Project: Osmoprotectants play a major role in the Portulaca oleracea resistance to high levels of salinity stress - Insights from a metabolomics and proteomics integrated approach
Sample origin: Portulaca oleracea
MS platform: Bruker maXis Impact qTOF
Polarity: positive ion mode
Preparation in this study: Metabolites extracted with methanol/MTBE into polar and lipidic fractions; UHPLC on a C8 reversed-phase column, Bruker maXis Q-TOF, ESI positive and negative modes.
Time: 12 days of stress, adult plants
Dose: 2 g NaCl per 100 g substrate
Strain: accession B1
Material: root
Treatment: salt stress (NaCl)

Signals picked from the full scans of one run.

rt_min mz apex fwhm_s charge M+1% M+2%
10.35 297.878 9.6e2 4 - - -
10.36 851.617 1.2e3 18 1 66 -
10.36 739.873 7.5e2 6 - - -
10.36 479.238 7.4e2 2 - - -
10.37 835.643 1.4e3 16 - - -
10.37 438.379 1.1e3 28 - - -
10.37 431.242 9.8e2 28 - - -
10.37 388.256 8.8e2 22 - - -
10.39 824.646 1.3e3 13 - - -
10.40 816.928 9.8e2 17 - - -
10.41 371.230 9.7e2 5 - - -
10.41 354.285 9.0e2 11 - - -
10.41 424.365 8.0e2 2 - - -
10.42 984.206 1.0e3 6 - - -
10.42 526.431 8.7e2 6 - - -
10.42 451.488 8.5e2 11 - - -
10.43 339.345 1.1e3 32 - - -
10.43 778.233 1.0e3 12 - - -
10.43 486.307 9.1e2 14 - - -
10.45 1521.970 1.1e3 7 - - -
10.45 367.113 9.3e2 3 - - -
10.45 297.242 7.8e2 3 - - -
10.46 433.333 7.4e2 3 - - -
10.46 297.878 7.3e2 5 - - -
10.47 777.899 8.7e2 6 - - -
10.47 874.970 7.9e2 7 - - -
10.48 780.559 1.0e3 45 - - -
10.48 308.193 8.5e2 13 - - -
10.48 1012.724 7.5e2 11 - - -
10.49 368.427 1.0e3 2 - - -
10.49 719.855 8.4e2 6 3 104 -
10.50 778.233 8.8e2 5 3 81 -
10.50 662.147 7.5e2 7 - - -
10.51 715.568 8.6e2 8 - - -
10.51 362.867 8.2e2 3 - - -
10.51 751.538 8.0e2 13 - - -
10.52 925.664 1.0e3 4 - - -
10.52 461.363 9.5e2 23 - - -
10.52 1042.750 7.5e2 5 - - -
10.53 739.538 1.1e3 25 - - -
10.53 549.408 9.2e2 7 - - -
10.54 835.940 8.0e2 7 - - -
10.55 471.797 8.0e2 4 - - -
10.56 781.060 8.2e2 10 - - -
10.56 698.593 7.7e2 3 - - -
10.57 926.167 9.5e2 12 - - -
10.58 700.843 8.8e2 38 - - -
10.58 1013.227 8.3e2 7 - - -
10.59 720.191 8.0e2 4 - - -
10.59 367.113 7.6e2 7 - - -
10.60 955.187 8.8e2 22 - - -
10.60 360.324 7.7e2 7 - - -
10.61 438.379 1.1e3 60 - - -
10.63 526.432 7.6e2 12 - - -
10.64 758.553 8.3e2 4 3 131 -
10.65 486.308 9.8e2 20 - - -
10.65 664.466 8.4e2 17 - - -
10.66 839.101 8.8e2 19 - - -
10.67 489.806 8.5e2 3 - - -
10.67 897.142 7.6e2 6 - - -
10.68 471.796 1.6e3 9 - - -
10.68 300.896 1.1e3 24 - - -
10.68 388.255 9.2e2 9 - - -
10.69 836.275 1.2e3 19 - - -
10.69 1071.271 7.4e2 3 - - -
10.70 353.267 9.1e2 22 - - -
10.70 523.865 8.0e2 15 - - -
10.71 983.704 9.8e2 16 - - -
10.71 874.969 8.1e2 6 - - -
10.71 492.883 7.5e2 3 - - -
10.71 436.278 1.1e3 45 - - -
10.71 1041.745 9.3e2 6 - - -
10.71 758.224 8.8e2 7 - - -
10.71 751.536 8.7e2 4 - - -
10.71 367.114 8.7e2 3 - - -
10.73 715.570 8.0e2 9 - - -
10.74 797.581 1.1e3 22 3 86 -
10.74 315.156 9.9e2 9 - - -
10.74 781.060 9.5e2 8 - - -
10.74 925.663 8.6e2 13 - - -
10.74 913.663 7.8e2 6 - - -
10.76 601.521 8.6e2 6 - - -
10.76 778.232 8.0e2 9 - - -
10.76 894.654 7.6e2 5 - - -
10.78 868.122 1.1e3 20 - - -
10.79 839.103 7.8e2 6 - - -
10.79 1042.250 7.7e2 5 2 83 -
10.81 324.153 9.3e2 20 - - -
10.81 817.264 7.6e2 8 - - -
10.81 433.332 1.0e3 6 - - -
10.81 739.873 8.2e2 14 - - -
10.81 959.965 7.8e2 5 - - -
10.83 461.364 9.0e2 14 - - -
10.83 836.273 8.0e2 13 3 86 -
10.84 431.242 8.8e2 6 - - -
10.85 739.204 7.5e2 9 - - -
10.86 367.113 7.9e2 7 - - -
10.86 797.582 7.8e2 5 - - -
10.86 363.313 1.0e3 6 - - -
10.86 777.900 8.8e2 6 - - -
